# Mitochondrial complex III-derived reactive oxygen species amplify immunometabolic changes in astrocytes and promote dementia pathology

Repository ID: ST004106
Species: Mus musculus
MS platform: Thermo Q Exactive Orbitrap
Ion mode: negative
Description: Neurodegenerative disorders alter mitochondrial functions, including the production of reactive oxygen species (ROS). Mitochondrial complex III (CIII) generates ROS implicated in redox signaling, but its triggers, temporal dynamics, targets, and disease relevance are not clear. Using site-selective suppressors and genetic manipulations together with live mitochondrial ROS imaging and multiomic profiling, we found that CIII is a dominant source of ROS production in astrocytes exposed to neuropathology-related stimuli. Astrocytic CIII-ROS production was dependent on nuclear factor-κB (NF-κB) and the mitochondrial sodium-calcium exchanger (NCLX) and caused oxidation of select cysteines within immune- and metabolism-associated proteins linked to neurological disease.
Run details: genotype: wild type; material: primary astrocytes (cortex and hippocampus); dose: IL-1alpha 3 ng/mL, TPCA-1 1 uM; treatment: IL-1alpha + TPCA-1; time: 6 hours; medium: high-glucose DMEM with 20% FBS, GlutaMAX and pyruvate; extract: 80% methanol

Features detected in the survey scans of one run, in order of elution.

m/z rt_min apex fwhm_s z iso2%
322.114 11.58 2.9e5 10 1 -
144.066 11.58 2.7e5 33 - -
455.114 11.58 2.2e5 10 - -
469.110 11.58 2.1e5 7 - -
406.018 11.58 1.5e5 13 - -
287.037 11.58 9.9e4 20 - -
547.121 11.58 9.3e4 11 - -
460.024 11.58 8.2e4 14 - -
343.127 11.58 7.9e4 11 - -
351.066 11.58 7.7e4 10 - -
454.118 11.58 5.9e4 8 - -
345.070 11.58 5.4e4 5 - -
230.067 11.58 5.1e4 13 - -
133.052 11.58 5.1e4 25 - -
467.014 11.58 5.0e4 11 - -
487.099 11.58 4.4e4 8 - -
312.057 11.58 4.4e4 9 - -
122.033 11.58 3.5e4 20 - -
258.038 11.60 2.8e5 12 - -
218.020 11.60 1.6e5 11 - -
343.112 11.60 1.5e5 7 - -
297.076 11.60 1.2e5 13 - -
259.987 11.60 1.1e5 12 - -
491.092 11.60 1.1e5 10 - -
365.093 11.60 1.0e5 8 - -
257.078 11.60 9.6e4 13 - -
420.035 11.60 8.9e4 12 - -
343.099 11.60 8.2e4 7 - -
365.081 11.60 7.0e4 5 - -
197.986 11.60 6.5e4 12 - -
126.056 11.60 5.8e4 48 - -
269.089 11.60 4.8e4 18 - -
256.919 11.60 4.4e4 16 - -
866.352 11.60 4.3e4 16 - -
272.054 11.62 3.8e5 11 - -
182.043 11.62 3.8e5 11 - -
307.151 11.62 2.2e5 17 - -
301.065 11.62 2.1e5 12 - -
280.020 11.62 1.4e5 12 - -
441.079 11.62 1.2e5 11 - -
275.089 11.62 6.7e4 10 - -
215.067 11.62 4.9e4 16 - -
220.017 11.62 4.4e4 13 - -
160.009 11.62 3.3e4 7 - -
294.083 11.64 3.1e5 11 - -
302.099 11.64 1.1e5 11 - -
259.057 11.64 8.7e4 12 - -
139.999 11.64 5.0e4 45 - -
115.921 11.64 4.6e4 15 - -
128.031 11.64 4.1e4 7 - -
143.054 11.66 9.9e4 19 - -
117.056 11.66 8.3e4 51 - -
294.036 11.66 5.6e4 10 - -
323.047 11.66 4.7e4 8 - -
157.025 11.66 3.6e4 29 - -
240.002 11.66 3.1e4 16 - -
132.035 11.68 3.3e5 18 - -
132.024 11.68 3.0e5 8 - -
132.037 11.68 1.5e5 15 - -
132.022 11.68 9.3e4 11 - -
131.990 11.68 8.6e4 11 - -
272.883 11.68 7.4e4 22 - -
418.068 11.68 7.0e4 11 - -
440.050 11.68 6.9e4 12 - -
165.040 11.68 6.0e4 21 - -
203.030 11.68 4.2e4 48 - -
315.096 11.68 3.8e4 6 - -
429.057 11.68 3.5e4 8 - -
187.072 11.68 3.4e4 10 - -
155.021 11.68 2.8e4 8 - -
266.005 11.70 1.9e5 23 - -
251.989 11.70 1.4e5 12 - -
210.910 11.70 1.0e5 15 - -
191.986 11.70 9.0e4 11 - -
231.955 11.70 8.4e4 12 - -
136.991 11.70 6.9e4 57 - -
202.029 11.70 3.8e4 10 - -
282.944 11.70 3.8e4 9 - -
118.023 11.70 3.5e4 10 - -
266.940 11.72 2.6e5 13 - -
217.083 11.72 2.6e5 16 - -
274.104 11.72 2.1e5 22 - -
241.012 11.72 1.3e5 17 - -
305.995 11.72 1.1e5 13 - -
214.021 11.72 1.1e5 12 - -
230.007 11.72 7.6e4 11 - -
222.978 11.72 6.3e4 9 - -
143.976 11.72 5.7e4 10 - -
383.973 11.72 4.6e4 9 - -
309.018 11.72 3.6e4 6 - -
134.865 11.72 3.3e4 11 - -
99.045 11.74 1.3e5 23 - -
154.014 11.74 9.3e4 75 - -
214.033 11.74 7.3e4 12 - -
236.015 11.74 5.7e4 7 - -
192.988 11.74 5.2e4 10 - -
208.962 11.74 5.2e4 12 - -
129.030 11.74 4.9e4 47 - -
217.008 11.74 4.6e4 10 - -
72.009 11.74 4.5e4 22 - -
